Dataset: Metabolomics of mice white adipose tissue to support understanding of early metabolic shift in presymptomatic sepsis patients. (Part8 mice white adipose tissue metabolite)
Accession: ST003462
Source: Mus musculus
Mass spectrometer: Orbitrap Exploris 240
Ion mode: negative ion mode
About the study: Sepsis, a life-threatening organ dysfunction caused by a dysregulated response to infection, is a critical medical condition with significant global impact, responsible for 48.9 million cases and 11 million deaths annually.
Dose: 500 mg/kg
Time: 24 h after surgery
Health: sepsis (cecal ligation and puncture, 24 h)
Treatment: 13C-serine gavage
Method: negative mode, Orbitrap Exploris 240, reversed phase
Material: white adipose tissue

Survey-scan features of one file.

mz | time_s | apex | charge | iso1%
132.868 | 84 | 1.3e6 | - | -
134.865 | 84 | 1.2e6 | - | -
178.978 | 84 | 9.6e5 | - | -
126.881 | 84 | 5.4e5 | 1 | 3
136.863 | 84 | 4.2e5 | - | -
136.910 | 84 | 2.7e5 | - | -
172.868 | 84 | 2.6e5 | - | -
180.900 | 84 | 1.9e5 | - | -
183.848 | 85 | 2.0e5 | - | -
219.863 | 86 | 3.9e5 | - | -
253.843 | 86 | 1.8e5 | - | -
255.840 | 86 | 1.7e5 | - | -
205.840 | 88 | 9.1e5 | 1 | 3
197.808 | 88 | 4.2e5 | - | -
195.811 | 88 | 3.3e5 | - | -
199.805 | 88 | 1.8e5 | - | -
163.847 | 89 | 3.3e5 | - | -
209.834 | 89 | 2.9e5 | - | -
125.873 | 91 | 1.6e6 | - | -
127.870 | 91 | 1.0e6 | - | -
161.850 | 91 | 3.6e5 | - | -
187.873 | 91 | 2.2e5 | - | -
155.874 | 92 | 6.3e5 | - | -
157.872 | 92 | 4.6e5 | - | -
135.902 | 92 | 1.7e6 | 1 | 1
287.926 | 92 | 1.8e5 | - | -
145.931 | 93 | 2.1e6 | - | -
130.062 | 93 | 2.7e5 | - | -
233.931 | 93 | 2.0e5 | - | -
170.941 | 93 | 2.0e5 | - | -
235.926 | 94 | 2.8e6 | 1 | 5
206.973 | 94 | 1.1e6 | 1 | 5
88.040 | 94 | 7.4e5 | - | -
305.013 | 94 | 1.3e6 | 1 | 10
226.996 | 94 | 8.3e5 | 1 | 6
315.885 | 94 | 5.9e5 | 1 | 7
173.009 | 94 | 3.7e5 | - | -
325.913 | 94 | 2.7e5 | - | -
279.908 | 94 | 2.5e5 | - | -
99.009 | 94 | 2.2e5 | - | -
289.937 | 94 | 2.1e5 | - | -
133.014 | 96 | 2.1e5 | - | -
387.114 | 97 | 3.2e5 | 1 | 12
465.974 | 97 | 1.7e5 | - | -
341.109 | 97 | 1.7e5 | - | -
125.873 | 99 | 1.3e6 | - | -
68.996 | 101 | 3.8e5 | - | -
163.941 | 106 | 1.7e5 | - | -
225.897 | 107 | 2.0e6 | - | -
215.869 | 107 | 2.0e6 | 1 | 2
135.902 | 107 | 1.6e6 | 1 | 3
227.894 | 107 | 6.8e5 | - | -
207.931 | 107 | 6.6e5 | 1 | 3
197.902 | 107 | 4.7e5 | - | -
254.982 | 109 | 1.9e5 | - | -
68.996 | 110 | 4.5e5 | - | -
68.996 | 116 | 3.9e5 | - | -
102.949 | 116 | 2.7e5 | - | -
336.859 | 116 | 1.7e5 | - | -
229.874 | 116 | 2.2e5 | - | -
125.873 | 120 | 1.3e6 | - | -
89.024 | 125 | 3.2e6 | 1 | 4
243.968 | 125 | 2.3e6 | - | -
171.947 | 125 | 9.2e5 | - | -
100.934 | 125 | 2.2e5 | - | -
213.889 | 126 | 3.1e5 | - | -
215.886 | 126 | 2.0e5 | - | -
231.968 | 126 | 1.3e6 | 1 | 5
187.042 | 126 | 5.6e5 | 1 | 8
178.920 | 126 | 2.4e5 | - | -
262.909 | 126 | 2.1e5 | 1 | 7
125.873 | 134 | 1.6e6 | - | -
127.870 | 134 | 1.0e6 | - | -
100.934 | 134 | 5.7e5 | - | -
129.936 | 134 | 3.4e5 | - | -
144.923 | 134 | 1.8e5 | - | -
145.931 | 142 | 1.5e6 | - | -
111.020 | 149 | 2.2e5 | 1 | 5
68.996 | 150 | 3.7e5 | - | -
219.845 | 151 | 2.3e5 | - | -
217.866 | 152 | 1.3e6 | - | -
215.868 | 154 | 2.0e6 | - | -
125.873 | 154 | 1.6e6 | - | -
205.840 | 154 | 6.9e5 | - | -
207.837 | 154 | 6.9e5 | 1 | 2
127.870 | 154 | 9.9e5 | 1 | 3
163.847 | 154 | 2.7e5 | - | -
161.850 | 154 | 2.6e5 | - | -
187.874 | 154 | 2.1e5 | - | -
100.934 | 154 | 1.9e5 | - | -
125.873 | 159 | 1.5e6 | - | -
127.870 | 159 | 1.0e6 | - | -
219.863 | 159 | 2.1e5 | - | -
100.934 | 162 | 6.9e5 | - | -
129.936 | 162 | 4.0e5 | - | -
116.929 | 162 | 2.7e5 | - | -
144.923 | 162 | 1.8e5 | 1 | 9
127.870 | 166 | 1.0e6 | - | -
137.899 | 166 | 5.3e5 | - | -
135.902 | 172 | 1.8e6 | - | -
